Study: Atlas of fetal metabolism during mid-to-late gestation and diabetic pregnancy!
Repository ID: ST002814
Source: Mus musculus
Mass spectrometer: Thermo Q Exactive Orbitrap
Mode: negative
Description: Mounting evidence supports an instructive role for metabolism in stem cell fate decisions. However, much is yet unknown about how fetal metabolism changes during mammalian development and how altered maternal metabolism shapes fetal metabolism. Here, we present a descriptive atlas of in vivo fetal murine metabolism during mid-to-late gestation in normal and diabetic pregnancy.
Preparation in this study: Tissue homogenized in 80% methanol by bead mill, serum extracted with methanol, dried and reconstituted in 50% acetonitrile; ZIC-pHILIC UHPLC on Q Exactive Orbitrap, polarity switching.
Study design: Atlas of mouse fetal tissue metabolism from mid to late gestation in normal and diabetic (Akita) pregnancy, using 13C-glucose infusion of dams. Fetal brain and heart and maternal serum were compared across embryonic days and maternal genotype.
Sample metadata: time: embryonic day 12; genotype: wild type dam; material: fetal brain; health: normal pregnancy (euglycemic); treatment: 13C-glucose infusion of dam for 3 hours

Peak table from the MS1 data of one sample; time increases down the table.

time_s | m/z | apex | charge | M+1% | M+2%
1131 | 482.7336 | 6.5e4 | - | - | -
1131 | 159.9638 | 6.5e4 | - | - | -
1131 | 150.9578 | 6.3e4 | - | - | -
1131 | 100.9631 | 5.8e4 | - | - | -
1131 | 160.9536 | 5.8e4 | - | - | -
1131 | 179.9092 | 5.4e4 | - | - | -
1131 | 116.9512 | 5.3e4 | - | - | -
1131 | 400.7882 | 5.2e4 | - | - | -
1131 | 360.8346 | 5.0e4 | - | - | -
1131 | 642.6915 | 4.9e4 | - | - | -
1131 | 176.9375 | 4.7e4 | - | - | -
1131 | 618.6469 | 4.6e4 | - | - | -
1131 | 196.9246 | 4.4e4 | - | - | -
1131 | 202.9002 | 4.3e4 | - | - | -
1131 | 115.0151 | 4.3e4 | - | - | -
1131 | 138.9842 | 4.2e4 | - | - | -
1131 | 72.9653 | 4.1e4 | - | - | -
1131 | 582.6896 | 4.0e4 | - | - | -
1131 | 560.7080 | 4.0e4 | - | - | -
1131 | 119.0001 | 3.9e4 | - | - | -
1131 | 696.6211 | 3.9e4 | - | - | -
1131 | 182.9090 | 3.6e4 | - | - | -
1131 | 150.9455 | 3.6e4 | - | - | -
1131 | 570.6992 | 3.5e4 | - | - | -
1131 | 598.7280 | 3.4e4 | - | - | -
1131 | 114.9787 | 3.2e4 | - | - | -
1131 | 134.9240 | 3.2e4 | - | - | -
1131 | 340.8287 | 3.0e4 | - | - | -
1131 | 500.7444 | 3.0e4 | - | - | -
1131 | 154.9642 | 3.0e4 | - | - | -
1131 | 238.8838 | 2.9e4 | - | - | -
1131 | 182.9213 | 2.8e4 | - | - | -
1131 | 718.6029 | 2.8e4 | - | - | -
1131 | 184.8944 | 2.8e4 | - | - | -
1131 | 182.8646 | 2.6e4 | - | - | -
1131 | 682.6454 | 2.5e4 | - | - | -
1131 | 95.9739 | 2.1e4 | - | - | -
1131 | 118.9909 | 2.1e4 | - | - | -
1131 | 106.9923 | 2.0e4 | - | - | -
1131 | 197.9197 | 2.0e4 | - | - | -
1131 | 118.9419 | 1.9e4 | - | - | -
1134 | 458.7542 | 2.4e5 | - | - | -
1134 | 294.8246 | 2.3e5 | - | - | -
1134 | 177.9300 | 2.0e5 | - | - | -
1134 | 438.7699 | 1.8e5 | - | - | -
1134 | 242.8941 | 1.8e5 | - | - | -
1134 | 141.9721 | 1.6e5 | - | - | -
1134 | 382.8425 | 1.5e5 | - | - | -
1134 | 474.7279 | 1.5e5 | - | - | -
1134 | 256.8689 | 1.4e5 | - | - | -
1134 | 536.7278 | 1.4e5 | - | - | -
1134 | 376.7700 | 1.2e5 | - | - | -
1134 | 194.9479 | 1.1e5 | - | - | -
1134 | 400.8141 | 1.1e5 | - | - | -
1134 | 240.8563 | 1.1e5 | - | - | -
1134 | 360.8606 | 1.1e5 | - | - | -
1134 | 134.9686 | 1.0e5 | - | - | -
1134 | 159.0050 | 8.6e4 | - | - | -
1134 | 636.6840 | 8.3e4 | - | - | -
1134 | 301.8269 | 8.2e4 | - | - | -
1134 | 182.8971 | 8.2e4 | - | - | -
1134 | 430.7379 | 7.6e4 | - | - | -
1134 | 476.7258 | 7.1e4 | - | - | -
1134 | 498.7077 | 7.0e4 | - | - | -
1134 | 498.7722 | 6.5e4 | - | - | -
1134 | 155.9172 | 6.5e4 | - | - | -
1134 | 538.7257 | 6.3e4 | - | - | -
1134 | 620.7101 | 6.2e4 | - | - | -
1134 | 522.7519 | 5.5e4 | - | - | -
1134 | 574.6837 | 5.5e4 | - | - | -
1134 | 97.9634 | 5.4e4 | - | - | -
1134 | 340.8118 | 5.0e4 | - | - | -
1134 | 154.8926 | 4.7e4 | - | - | -
1134 | 598.6641 | 4.6e4 | - | - | -
1134 | 154.8629 | 4.5e4 | - | - | -
1134 | 138.9570 | 4.2e4 | - | - | -
1134 | 432.7357 | 4.2e4 | - | - | -
1134 | 514.6811 | 4.1e4 | - | - | -
1134 | 577.6869 | 3.9e4 | - | - | -
1134 | 158.9102 | 3.4e4 | - | - | -
1134 | 220.7996 | 3.4e4 | - | - | -
1134 | 141.9532 | 3.3e4 | - | - | -
1134 | 314.8499 | 3.3e4 | - | - | -
1134 | 780.6034 | 3.3e4 | - | - | -
1134 | 638.6820 | 3.3e4 | - | - | -
1134 | 224.8823 | 3.2e4 | - | - | -
1134 | 220.9207 | 3.1e4 | - | - | -
1134 | 392.7827 | 3.0e4 | - | - | -
1134 | 130.9737 | 3.0e4 | - | - | -
1134 | 179.9281 | 2.9e4 | - | - | -
1134 | 576.6815 | 2.9e4 | - | - | -
1134 | 138.9899 | 2.8e4 | - | - | -
1134 | 608.6876 | 2.7e4 | - | - | -
1134 | 578.6854 | 2.7e4 | - | - | -
1134 | 820.5576 | 2.6e4 | - | - | -
1134 | 401.7823 | 2.6e4 | - | - | -
1134 | 276.8941 | 2.5e4 | - | - | -
1134 | 202.9446 | 2.4e4 | - | - | -
1134 | 516.7183 | 2.3e4 | - | - | -
1134 | 362.7941 | 2.3e4 | - | - | -
1134 | 180.9506 | 2.3e4 | - | - | -
1134 | 166.9349 | 2.3e4 | - | - | -
1134 | 742.6477 | 2.1e4 | - | - | -
1134 | 276.8447 | 2.0e4 | - | - | -
1134 | 834.5326 | 2.0e4 | - | - | -
1134 | 856.5131 | 1.9e4 | - | - | -
1138 | 172.9157 | 1.1e5 | - | - | -
1138 | 558.7095 | 9.0e4 | - | - | -
1138 | 116.9524 | 8.2e4 | - | - | -
1138 | 160.9692 | 7.9e4 | - | - | -
1138 | 156.9381 | 7.8e4 | - | - | -
1138 | 72.9747 | 7.6e4 | - | - | -
1138 | 596.6655 | 7.2e4 | - | - | -
1138 | 512.6833 | 7.0e4 | - | - | -
1138 | 266.0098 | 5.9e4 | - | - | -
1138 | 236.8195 | 5.1e4 | - | - | -
1138 | 154.9342 | 4.2e4 | - | - | -
1138 | 182.9957 | 4.0e4 | - | - | -
1138 | 634.6208 | 3.7e4 | - | - | -
1138 | 280.8489 | 3.5e4 | - | - | -
1138 | 100.9754 | 3.5e4 | - | - | -
1138 | 622.7082 | 3.2e4 | - | - | -
1138 | 160.9757 | 2.9e4 | - | - | -
1138 | 676.6370 | 2.6e4 | - | - | -
1138 | 222.0196 | 2.5e4 | - | - | -
1138 | 818.5587 | 2.4e4 | - | - | -
1138 | 160.9333 | 1.9e4 | - | - | -
1138 | 220.9269 | 1.9e4 | - | - | -
1138 | 527.7086 | 1.6e4 | - | - | -
1141 | 116.9724 | 2.1e5 | - | - | -
1141 | 116.9615 | 1.2e5 | - | - | -
1141 | 232.9040 | 1.1e5 | - | - | -
1141 | 72.9754 | 6.9e4 | - | - | -
1141 | 160.9714 | 6.8e4 | - | - | -
1141 | 160.9272 | 6.1e4 | - | - | -
1141 | 72.9622 | 5.9e4 | - | - | -
1141 | 116.9396 | 4.7e4 | - | - | -
1141 | 116.9647 | 4.4e4 | - | - | -
1141 | 198.9363 | 4.2e4 | - | - | -
1141 | 72.9704 | 4.1e4 | - | - | -
1141 | 243.9796 | 4.1e4 | - | - | -
1141 | 198.8756 | 4.0e4 | - | - | -
1141 | 674.6392 | 3.6e4 | - | - | -
1141 | 154.9361 | 3.4e4 | - | - | -
1141 | 154.8945 | 3.1e4 | - | - | -
1141 | 236.9020 | 3.1e4 | - | - | -
1141 | 138.9590 | 3.0e4 | - | - | -
1141 | 612.6391 | 2.9e4 | - | - | -
1141 | 628.6648 | 2.5e4 | - | - | -
1141 | 244.8923 | 2.1e4 | - | - | -
1141 | 139.9916 | 2.0e4 | - | - | -
1141 | 118.9700 | 2.0e4 | - | - | -
1141 | 500.7703 | 2.0e4 | - | - | -
1145 | 116.9909 | 2.1e5 | - | - | -
1145 | 116.9433 | 1.6e5 | - | - | -
1145 | 161.0007 | 4.4e4 | - | - | -
1145 | 758.6211 | 2.8e4 | - | - | -
1145 | 550.7220 | 2.3e4 | - | - | -
1145 | 566.6961 | 1.6e4 | - | - | -
1148 | 698.6195 | 2.6e4 | - | - | -
1148 | 559.7088 | 2.3e4 | - | - | -
1148 | 94.9688 | 2.3e4 | - | - | -
1148 | 619.6771 | 1.9e4 | - | - | -
1148 | 517.7172 | 1.9e4 | - | - | -
1148 | 636.6190 | 1.5e4 | - | - | -
1151 | 183.0272 | 8.0e4 | - | - | -
1155 | 874.4867 | 1.3e4 | - | - | -
1158 | 182.9909 | 8.7e4 | - | - | -
1158 | 182.9372 | 8.5e4 | - | - | -
1158 | 182.9559 | 7.9e4 | - | - | -
1158 | 184.9887 | 2.8e4 | - | - | -
1165 | 94.9689 | 2.1e4 | - | - | -
1165 | 178.9019 | 1.7e4 | - | - | -
1172 | 116.9710 | 7.1e4 | - | - | -
1172 | 95.0034 | 1.7e4 | - | - | -
1172 | 325.1832 | 1.4e4 | - | - | -
1172 | 91.0297 | 1.4e4 | - | - | -
1179 | 498.7355 | 1.4e4 | - | - | -
1183 | 294.8504 | 1.8e4 | - | - | -
1183 | 470.7595 | 1.5e4 | - | - | -
1186 | 183.0271 | 7.3e4 | - | - | -
1186 | 370.8037 | 2.0e4 | - | - | -
1186 | 380.8211 | 1.8e4 | - | - | -
1186 | 266.8920 | 1.8e4 | - | - | -
1186 | 365.9655 | 1.5e4 | - | - | -
1186 | 270.8478 | 1.4e4 | - | - | -
1190 | 254.8619 | 4.8e4 | - | - | -
1190 | 298.8754 | 3.5e4 | - | - | -
1190 | 376.7983 | 2.0e4 | - | - | -
1190 | 324.8549 | 1.3e4 | - | - | -
1190 | 426.7938 | 1.3e4 | - | - | -
1193 | 210.9250 | 5.5e4 | - | - | -
1193 | 278.8767 | 3.3e4 | - | - | -
1193 | 360.8241 | 2.7e4 | - | - | -
1193 | 442.7685 | 1.5e4 | - | - | -
1193 | 343.9578 | 1.4e4 | - | - | -
1193 | 256.8625 | 1.4e4 | - | - | -
1196 | 326.8503 | 7.5e4 | - | - | -
1196 | 183.0302 | 5.9e4 | - | - | -
1196 | 222.9097 | 2.6e4 | - | - | -
1196 | 448.7881 | 2.4e4 | - | - | -
1196 | 320.8330 | 2.2e4 | - | - | -
1196 | 185.0283 | 2.0e4 | - | - | -
1196 | 182.9791 | 1.6e4 | - | - | -
1196 | 426.8078 | 1.5e4 | - | - | -
1196 | 332.8646 | 1.3e4 | - | - | -
1200 | 270.8923 | 6.2e4 | - | - | -
1200 | 344.8505 | 2.6e4 | - | - | -
1200 | 366.8427 | 2.6e4 | - | - | -
1200 | 282.9022 | 2.5e4 | - | - | -
1200 | 352.8402 | 1.6e4 | - | - | -
1203 | 182.9870 | 7.7e4 | - | - | -
1203 | 238.8880 | 5.4e4 | - | - | -
1203 | 250.9178 | 2.5e4 | - | - | -
1203 | 330.8586 | 2.4e4 | - | - | -
1203 | 392.8334 | 1.9e4 | - | - | -
1203 | 304.8596 | 1.7e4 | - | - | -
1203 | 174.9168 | 1.5e4 | - | - | -
1203 | 310.8840 | 1.5e4 | - | - | -
1203 | 432.8142 | 1.4e4 | - | - | -
1203 | 292.8742 | 1.3e4 | - | - | -
1207 | 244.9048 | 1.2e5 | - | - | -
1207 | 310.8766 | 4.9e4 | - | - | -
1207 | 327.9839 | 1.7e4 | - | - | -
1210 | 370.8513 | 3.0e4 | - | - | -
1210 | 350.8690 | 2.0e4 | - | - | -
1217 | 183.0278 | 8.1e4 | - | - | -
1217 | 288.8943 | 2.6e4 | - | - | -
1221 | 182.8961 | 8.0e4 | - | - | -
1224 | 120.9708 | 2.0e5 | - | - | -
1224 | 182.9559 | 7.3e4 | - | - | -
1224 | 224.9144 | 1.5e4 | - | - | -
1231 | 134.9840 | 5.8e4 | - | - | -
1231 | 376.8592 | 3.4e4 | - | - | -
1235 | 184.9664 | 1.2e5 | - | - | -
1239 | 300.9157 | 1.4e4 | - | - | -
1242 | 178.9742 | 2.5e4 | - | - | -
1245 | 140.9766 | 9.2e4 | - | - | -
1245 | 160.9633 | 2.4e4 | - | - | -
1249 | 200.9561 | 5.5e4 | - | - | -
1249 | 266.9284 | 2.2e4 | - | - | -
1249 | 118.9500 | 1.5e4 | - | - | -
1252 | 183.0297 | 7.0e4 | - | - | -
1252 | 182.8981 | 6.6e4 | - | - | -
1252 | 184.9883 | 2.6e4 | - | - | -
1256 | 158.9425 | 2.2e4 | - | - | -
1259 | 156.9505 | 1.6e4 | - | - | -
1259 | 388.8524 | 1.5e4 | - | - | -
1259 | 260.9227 | 1.4e4 | - | - | -
1263 | 294.9105 | 4.2e4 | - | - | -
1266 | 154.9707 | 3.8e4 | - | - | -
1266 | 372.8752 | 2.1e4 | - | - | -
1266 | 198.9483 | 1.9e4 | - | - | -
1270 | 185.0253 | 2.4e4 | - | - | -
1270 | 276.9251 | 1.8e4 | - | - | -
1270 | 78.9575 | 1.7e4 | - | - | -
1270 | 300.9033 | 1.4e4 | - | - | -
1273 | 182.8958 | 5.9e4 | - | - | -
1273 | 251.9463 | 2.9e4 | - | - | -
1273 | 176.9406 | 2.4e4 | - | - | -
1273 | 194.9631 | 1.8e4 | - | - | -
1277 | 314.8849 | 9.2e4 | - | - | -
1277 | 354.8774 | 6.1e4 | - | - | -
1277 | 276.9005 | 2.0e4 | - | - | -
1280 | 194.9511 | 1.2e5 | - | - | -
1280 | 254.9300 | 2.0e4 | - | - | -
1291 | 315.8843 | 1.8e4 | - | - | -
1294 | 234.9438 | 3.5e4 | - | - | -
1298 | 254.9182 | 1.6e5 | - | - | -
1298 | 154.9583 | 6.2e4 | - | - | -
1298 | 212.9493 | 1.8e4 | - | - | -
1298 | 133.0168 | 1.7e4 | - | - | -
1301 | 182.8982 | 8.1e4 | - | - | -
1301 | 184.8927 | 2.1e4 | - | - | -
1305 | 182.9373 | 7.7e4 | - | - | -
1305 | 184.9341 | 2.4e4 | - | - | -
1308 | 183.0295 | 7.5e4 | - | - | -
1308 | 336.8668 | 3.2e4 | - | - | -
1308 | 232.9485 | 2.0e4 | - | - | -
1312 | 182.9302 | 4.5e4 | - | - | -
1312 | 255.9177 | 1.8e4 | - | - | -
1315 | 152.9820 | 2.3e4 | - | - | -
1315 | 214.9326 | 1.6e4 | - | - | -
1315 | 190.9176 | 1.4e4 | - | - | -
1315 | 328.8868 | 1.4e4 | - | - | -
1319 | 172.9689 | 2.5e5 | - | - | -
1319 | 182.9871 | 7.1e4 | - | - | -
1319 | 182.8955 | 5.8e4 | - | - | -
1319 | 252.9430 | 2.7e4 | - | - | -
1319 | 312.9092 | 1.7e4 | - | - | -
1319 | 173.9687 | 1.4e4 | - | - | -
1322 | 183.0273 | 8.0e4 | - | - | -
1322 | 134.9596 | 5.2e4 | - | - | -
1322 | 292.9154 | 1.8e4 | - | - | -
1325 | 168.9597 | 3.5e4 | - | - | -
1325 | 158.9746 | 2.2e4 | - | - | -
1325 | 372.9134 | 1.3e4 | - | - | -
1329 | 179.0547 | 5.6e4 | - | - | -
1329 | 176.9345 | 5.2e4 | - | - | -
1329 | 166.0604 | 1.5e4 | - | - | -
1329 | 296.8814 | 1.5e4 | - | - | -
1336 | 250.9468 | 2.5e5 | - | - | -
1336 | 182.9904 | 8.0e4 | - | - | -
1336 | 332.8951 | 4.2e4 | - | - | -
1340 | 182.8978 | 8.5e4 | - | - | -
1340 | 182.9806 | 1.7e4 | - | - | -
1340 | 142.9617 | 1.5e4 | - | - | -
1343 | 182.9930 | 3.6e4 | - | - | -
1350 | 182.8953 | 5.4e4 | - | - | -
1350 | 192.9745 | 1.6e4 | - | - | -
1353 | 183.0277 | 9.8e4 | - | - | -
1353 | 74.9923 | 6.4e4 | - | - | -
1353 | 268.0703 | 2.6e4 | - | - | -
1353 | 256.8899 | 1.8e4 | - | - | -
1353 | 234.9316 | 1.7e4 | - | - | -
1353 | 288.0694 | 1.4e4 | - | - | -
1353 | 172.9752 | 1.4e4 | - | - | -
1357 | 90.9698 | 2.1e5 | - | - | -
1357 | 140.9641 | 1.2e5 | 1 | 12 | -
1357 | 148.9604 | 2.8e4 | - | - | -
1357 | 132.9828 | 1.5e4 | - | - | -
1360 | 156.9416 | 2.0e5 | - | - | -
1360 | 222.9139 | 1.2e5 | - | - | -
1360 | 180.9568 | 9.4e4 | 1 | 12 | -
1360 | 109.0392 | 7.1e4 | - | - | -
1360 | 246.9289 | 6.1e4 | - | - | -
1360 | 114.9501 | 4.6e4 | - | - | -
1360 | 83.0236 | 4.2e4 | - | - | -
1360 | 136.0501 | 4.1e4 | - | - | -
1360 | 125.0341 | 3.2e4 | - | - | -
1360 | 262.9066 | 3.1e4 | - | - | -
1360 | 148.0501 | 2.9e4 | - | - | -
1360 | 122.0344 | 2.7e4 | - | - | -
1360 | 328.8775 | 2.6e4 | - | - | -
1360 | 113.0341 | 2.4e4 | - | - | -
1360 | 306.8963 | 2.1e4 | - | - | -
1360 | 107.0235 | 2.1e4 | - | - | -
1360 | 188.9532 | 1.9e4 | - | - | -
1360 | 97.0392 | 1.9e4 | - | - | -
1360 | 137.0341 | 1.8e4 | - | - | -
1360 | 114.0181 | 1.8e4 | - | - | -
1360 | 312.9008 | 1.8e4 | - | - | -
1360 | 305.9932 | 1.7e4 | - | - | -
1360 | 166.0603 | 1.7e4 | - | - | -
1360 | 82.0283 | 1.6e4 | - | - | -
1360 | 110.0344 | 1.6e4 | - | - | -
1360 | 108.0188 | 1.6e4 | - | - | -
1360 | 95.0235 | 1.5e4 | - | - | -
1360 | 124.0501 | 1.5e4 | - | - | -
1360 | 284.0477 | 1.4e4 | - | - | -
1360 | 152.0450 | 1.3e4 | - | - | -
1364 | 122.9660 | 2.3e5 | - | - | -
1364 | 188.9380 | 1.8e5 | - | - | -
1364 | 228.9309 | 1.3e5 | - | - | -
1364 | 106.0395 | 9.4e4 | - | - | -
1364 | 206.9486 | 7.8e4 | - | - | -
1364 | 166.9559 | 7.0e4 | - | - | -
1364 | 312.0102 | 4.9e4 | - | - | -
1364 | 162.9589 | 4.6e4 | - | - | -
1364 | 294.9024 | 3.6e4 | - | - | -
1364 | 134.0344 | 2.4e4 | - | - | -
1364 | 377.9815 | 2.3e4 | - | - | -
1364 | 132.0551 | 2.1e4 | - | - | -
1364 | 163.0612 | 1.9e4 | - | - | -
1364 | 312.9140 | 1.7e4 | - | - | -
1364 | 334.8941 | 1.6e4 | - | - | -
1364 | 290.0160 | 1.5e4 | - | - | -
1364 | 175.0609 | 1.4e4 | - | - | -
1367 | 182.8976 | 9.5e4 | - | - | -
1367 | 290.0283 | 5.0e4 | - | - | -
1367 | 184.8928 | 3.0e4 | - | - | -
1367 | 272.0179 | 2.8e4 | - | - | -
1367 | 436.8253 | 1.9e4 | - | - | -
1367 | 264.1595 | 1.9e4 | - | - | -
1370 | 116.9270 | 2.5e5 | - | - | -
1370 | 194.9045 | 2.4e5 | - | - | -
1370 | 195.9046 | 3.9e4 | - | - | -
1370 | 117.9272 | 2.5e4 | - | - | -
1370 | 221.1536 | 2.2e4 | - | - | -
1370 | 316.0437 | 1.5e4 | - | - | -
1370 | 311.2944 | 1.5e4 | - | - | -
1370 | 361.2588 | 1.5e4 | - | - | -
1370 | 498.8268 | 1.5e4 | - | - | -
1370 | 192.9102 | 1.4e4 | - | - | -
1374 | 325.1830 | 2.3e5 | 1 | 19 | 4
1374 | 328.9239 | 1.9e5 | 1 | 15 | 11
1374 | 406.9008 | 1.8e5 | 1 | 19 | 12
1374 | 232.9236 | 1.5e5 | - | - | -
1374 | 173.9561 | 1.3e5 | 1 | 11 | -
1374 | 174.9533 | 7.9e4 | - | - | -
1374 | 235.1203 | 5.9e4 | - | - | -
1374 | 339.1985 | 5.7e4 | 1 | 24 | -
1374 | 392.8619 | 5.2e4 | 1 | 25 | -
1374 | 134.9715 | 5.0e4 | - | - | -
1374 | 414.8437 | 3.9e4 | - | - | -
1374 | 292.1909 | 3.4e4 | - | - | -
1374 | 318.9033 | 2.6e4 | - | - | -
1374 | 182.9980 | 2.3e4 | - | - | -
1374 | 233.9231 | 2.2e4 | - | - | -
1374 | 316.9061 | 2.1e4 | - | - | -
